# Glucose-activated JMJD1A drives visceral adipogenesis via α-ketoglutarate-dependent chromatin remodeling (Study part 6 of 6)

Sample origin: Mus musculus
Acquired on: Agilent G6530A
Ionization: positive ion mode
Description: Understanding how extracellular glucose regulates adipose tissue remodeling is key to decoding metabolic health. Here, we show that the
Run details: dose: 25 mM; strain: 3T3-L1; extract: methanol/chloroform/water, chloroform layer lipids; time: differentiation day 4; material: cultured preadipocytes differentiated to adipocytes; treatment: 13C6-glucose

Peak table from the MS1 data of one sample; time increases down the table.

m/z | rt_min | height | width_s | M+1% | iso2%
122.093 | 0.18 | 3.4e2 | 5 | - | -
100.111 | 0.20 | 4.3e2 | 7 | - | -
252.190 | 0.22 | 5.2e2 | 6 | - | -
280.160 | 0.23 | 3.1e2 | 13 | - | -
312.324 | 0.24 | 3.8e2 | 13 | - | -
237.183 | 0.24 | 2.9e2 | 16 | - | -
209.947 | 0.26 | 3.0e2 | 6 | - | -
365.357 | 0.27 | 3.4e2 | 4 | - | -
252.187 | 0.28 | 6.4e2 | 17 | - | -
100.113 | 0.29 | 4.1e2 | 13 | - | -
141.110 | 0.29 | 2.8e2 | 5 | - | -
365.362 | 0.34 | 2.7e2 | 7 | - | -
225.198 | 0.36 | 4.8e2 | 11 | - | -
392.287 | 0.37 | 3.5e2 | 15 | - | -
163.076 | 0.37 | 3.0e2 | 11 | - | -
324.056 | 0.38 | 9.8e2 | 5 | - | -
809.009 | 0.38 | 9.1e2 | 3 | - | -
126.055 | 0.38 | 6.6e2 | 2 | - | -
410.028 | 0.38 | 3.2e2 | 3 | - | -
671.145 | 0.38 | 2.9e2 | 3 | - | -
608.086 | 0.39 | 8.7e2 | 4 | - | -
143.072 | 0.39 | 5.7e2 | 3 | - | -
107.071 | 0.39 | 3.0e2 | 4 | - | -
225.194 | 0.41 | 6.7e2 | 21 | - | -
332.564 | 0.41 | 3.6e2 | 4 | - | -
162.022 | 0.42 | 8.0e2 | 4 | - | -
306.127 | 0.42 | 7.8e2 | 3 | - | -
669.130 | 0.42 | 7.3e2 | 4 | - | -
172.060 | 0.42 | 5.4e2 | 3 | - | -
123.055 | 0.42 | 4.4e2 | 3 | - | -
428.037 | 0.42 | 2.7e2 | 5 | - | -
153.078 | 0.43 | 4.5e2 | 3 | - | -
176.028 | 0.43 | 3.8e2 | 3 | - | -
440.167 | 0.43 | 3.6e2 | 3 | - | -
198.093 | 0.44 | 6.1e2 | 6 | - | -
178.072 | 0.44 | 3.6e2 | 3 | - | -
305.084 | 0.45 | 1.2e3 | 2 | - | -
261.122 | 0.45 | 9.0e2 | 4 | - | -
519.220 | 0.45 | 5.2e2 | 3 | - | -
115.052 | 0.45 | 4.9e2 | 3 | - | -
315.122 | 0.45 | 4.1e2 | 3 | - | -
272.135 | 0.46 | 1.1e3 | 3 | - | -
217.154 | 0.46 | 9.5e2 | 4 | - | -
213.122 | 0.46 | 4.8e2 | 3 | - | -
108.012 | 0.46 | 4.4e2 | 3 | - | -
175.106 | 0.46 | 3.8e2 | 3 | - | -
144.106 | 0.46 | 2.7e2 | 11 | - | -
206.127 | 0.47 | 1.3e3 | 4 | - | -
262.165 | 0.47 | 1.0e3 | 3 | - | -
202.059 | 0.47 | 1.0e3 | 3 | - | -
233.081 | 0.47 | 8.8e2 | 5 | - | -
346.045 | 0.47 | 8.8e2 | 2 | - | -
410.108 | 0.47 | 6.8e2 | 2 | - | -
194.073 | 0.47 | 5.2e2 | 3 | - | -
229.152 | 0.47 | 5.1e2 | 2 | - | -
172.069 | 0.47 | 3.4e2 | 3 | - | -
419.087 | 0.47 | 2.9e2 | 6 | - | -
406.126 | 0.47 | 2.7e2 | 3 | - | -
383.094 | 0.48 | 8.2e2 | 2 | - | -
163.977 | 0.48 | 4.0e2 | 3 | - | -
207.013 | 0.49 | 9.1e2 | 3 | - | -
370.104 | 0.49 | 4.8e2 | 3 | - | -
202.179 | 0.49 | 3.6e2 | 5 | - | -
106.086 | 0.49 | 3.6e2 | 3 | - | -
262.083 | 0.50 | 4.7e2 | 6 | - | -
224.988 | 0.50 | 4.2e2 | 5 | - | -
201.934 | 0.50 | 4.0e2 | 3 | - | -
258.997 | 0.52 | 1.0e3 | 4 | - | -
243.022 | 0.52 | 6.3e2 | 3 | - | -
289.027 | 0.52 | 4.4e2 | 3 | - | -
134.117 | 0.52 | 3.5e2 | 6 | - | -
284.137 | 0.55 | 7.4e2 | 5 | - | -
189.053 | 0.57 | 7.0e2 | 7 | - | -
258.107 | 0.57 | 4.7e2 | 6 | - | -
168.065 | 0.58 | 7.1e2 | 4 | - | -
448.066 | 0.59 | 9.7e2 | 3 | - | -
189.158 | 0.59 | 5.4e2 | 10 | - | -
429.238 | 0.59 | 4.5e2 | 11 | - | -
131.056 | 0.59 | 4.0e2 | 9 | - | -
123.055 | 0.59 | 3.6e2 | 7 | - | -
162.145 | 0.59 | 3.1e2 | 3 | - | -
102.127 | 0.60 | 7.6e2 | 5 | - | -
239.149 | 0.60 | 4.2e2 | 8 | - | -
194.032 | 0.60 | 3.2e2 | 6 | - | -
252.108 | 0.62 | 9.7e2 | 3 | - | -
130.087 | 0.62 | 9.0e2 | 13 | - | -
215.073 | 0.62 | 8.0e2 | 3 | - | -
101.061 | 0.62 | 7.9e2 | 4 | - | -
293.022 | 0.62 | 7.3e2 | 3 | - | -
170.091 | 0.62 | 6.2e2 | 6 | - | -
110.071 | 0.63 | 9.7e2 | 9 | - | -
234.018 | 0.63 | 5.9e2 | 15 | - | -
279.157 | 0.63 | 5.1e2 | 11 | - | -
225.193 | 0.63 | 4.5e2 | 7 | - | -
400.293 | 0.63 | 3.1e2 | 3 | 42 | -
386.269 | 0.63 | 3.0e2 | 8 | - | -
136.060 | 0.64 | 5.6e2 | 9 | - | -
156.139 | 0.65 | 7.3e2 | 5 | - | -
325.159 | 0.65 | 2.9e2 | 5 | - | -
163.133 | 0.67 | 3.2e2 | 31 | - | -
436.344 | 0.67 | 3.0e2 | 14 | - | -
109.100 | 0.67 | 2.9e2 | 13 | - | -
600.173 | 0.70 | 8.4e2 | 27 | - | -
252.187 | 0.70 | 6.4e2 | 12 | - | -
102.092 | 0.71 | 6.1e2 | 10 | - | -
308.093 | 0.73 | 3.6e2 | 11 | - | -
366.371 | 0.73 | 2.8e2 | 19 | - | -
122.092 | 0.73 | 2.8e2 | 5 | - | -
437.106 | 0.74 | 5.6e2 | 4 | - | -
120.071 | 0.75 | 3.5e2 | 3 | - | -
396.135 | 0.76 | 5.8e2 | 13 | - | -
194.071 | 0.76 | 3.6e2 | 10 | - | -
269.211 | 0.76 | 3.6e2 | 11 | - | -
365.357 | 0.76 | 3.5e2 | 18 | - | -
603.169 | 0.76 | 3.1e2 | 14 | - | -
279.161 | 0.77 | 5.4e2 | 4 | - | -
163.076 | 0.77 | 3.1e2 | 5 | - | -
117.095 | 0.78 | 3.9e2 | 7 | - | -
399.144 | 0.79 | 1.1e3 | 31 | 31 | -
193.144 | 0.79 | 4.8e2 | 5 | - | -
791.233 | 0.80 | 3.5e2 | 25 | - | -
325.015 | 0.80 | 3.1e2 | 15 | - | -
230.136 | 0.81 | 3.6e2 | 3 | - | -
373.059 | 0.83 | 6.6e2 | 3 | - | -
251.067 | 0.83 | 3.0e2 | 4 | - | -
144.102 | 0.84 | 3.8e2 | 16 | - | -
602.174 | 0.85 | 5.5e2 | 29 | - | -
133.082 | 0.85 | 3.6e2 | 6 | - | -
308.088 | 0.85 | 3.5e2 | 5 | - | -
246.043 | 0.85 | 3.1e2 | 7 | - | -
252.190 | 0.86 | 6.2e2 | 6 | - | -
247.038 | 0.89 | 1.2e3 | 32 | - | -
209.080 | 0.89 | 3.0e2 | 15 | - | -
222.046 | 0.90 | 9.5e2 | 8 | - | -
129.103 | 0.90 | 3.5e2 | 5 | - | -
111.088 | 0.90 | 3.0e2 | 21 | - | -
258.073 | 0.91 | 2.9e2 | 7 | - | -
166.082 | 0.93 | 4.6e2 | 19 | - | -
193.144 | 0.93 | 4.3e2 | 7 | - | -
584.199 | 0.93 | 4.2e2 | 19 | - | -
284.294 | 0.93 | 2.9e2 | 5 | - | -
194.071 | 0.94 | 6.2e2 | 12 | - | -
297.094 | 0.94 | 3.1e2 | 5 | - | -
207.075 | 0.94 | 3.0e2 | 8 | - | -
372.153 | 0.95 | 3.1e2 | 25 | - | -
585.197 | 0.96 | 6.9e2 | 27 | - | -
146.119 | 0.96 | 3.9e2 | 6 | - | -
194.571 | 0.96 | 3.1e2 | 7 | - | -
258.112 | 0.96 | 3.0e2 | 6 | - | -
293.097 | 0.97 | 4.4e2 | 6 | - | -
400.285 | 0.97 | 3.0e2 | 8 | - | -
123.054 | 0.97 | 2.9e2 | 6 | - | -
107.070 | 0.97 | 2.8e2 | 13 | - | -
387.135 | 0.98 | 1.1e3 | 31 | 33 | -
202.059 | 0.98 | 1.0e3 | 16 | - | -
109.100 | 0.98 | 2.7e2 | 17 | - | -
593.176 | 0.99 | 6.4e2 | 15 | - | -
339.345 | 0.99 | 3.4e2 | 17 | - | -
134.080 | 0.99 | 3.0e2 | 18 | - | -
431.071 | 1.00 | 3.0e2 | 23 | - | -
426.074 | 1.00 | 2.7e2 | 15 | - | -
394.134 | 1.01 | 9.4e2 | 29 | - | -
396.131 | 1.01 | 6.3e2 | 17 | - | -
403.113 | 1.01 | 5.0e2 | 34 | - | -
293.101 | 1.01 | 4.8e2 | 7 | - | -
210.047 | 1.01 | 4.7e2 | 8 | - | -
455.059 | 1.01 | 3.6e2 | 12 | - | -
149.083 | 1.01 | 3.5e2 | 29 | - | -
437.103 | 1.02 | 1.2e3 | 38 | - | -
427.074 | 1.02 | 8.6e2 | 25 | 27 | -
100.112 | 1.02 | 5.0e2 | 28 | - | -
517.108 | 1.02 | 2.9e2 | 6 | - | -
124.094 | 1.02 | 2.8e2 | 17 | - | -
312.321 | 1.04 | 3.8e2 | 7 | - | -
252.186 | 1.05 | 7.1e2 | 25 | - | -
421.086 | 1.05 | 4.2e2 | 22 | - | -
308.091 | 1.05 | 4.2e2 | 7 | - | -
312.326 | 1.06 | 4.1e2 | 39 | - | -
109.075 | 1.06 | 4.0e2 | 3 | - | -
366.373 | 1.06 | 3.9e2 | 20 | - | -
173.061 | 1.06 | 3.2e2 | 7 | - | -
393.337 | 1.07 | 1.1e3 | 46 | - | -
436.105 | 1.07 | 6.4e2 | 43 | - | -
158.191 | 1.07 | 3.9e2 | 3 | - | -
187.133 | 1.07 | 2.8e2 | 10 | - | -
148.094 | 1.08 | 3.3e2 | 17 | - | -
282.974 | 1.08 | 2.7e2 | 22 | - | -
420.087 | 1.09 | 3.4e2 | 7 | - | -
429.072 | 1.10 | 3.8e2 | 34 | - | -
848.764 | 1.10 | 3.3e2 | 3 | - | -
297.096 | 1.11 | 2.8e2 | 6 | - | -
130.158 | 1.14 | 9.4e2 | 9 | - | -
396.137 | 1.15 | 3.5e2 | 7 | - | -
436.343 | 1.15 | 3.2e2 | 3 | - | -
148.072 | 1.15 | 2.8e2 | 12 | - | -
185.118 | 1.16 | 5.2e2 | 3 | - | -
209.085 | 1.16 | 4.6e2 | 11 | - | -
117.097 | 1.16 | 3.7e2 | 11 | - | -
122.087 | 1.16 | 3.0e2 | 5 | - | -
325.015 | 1.17 | 3.0e2 | 5 | - | -
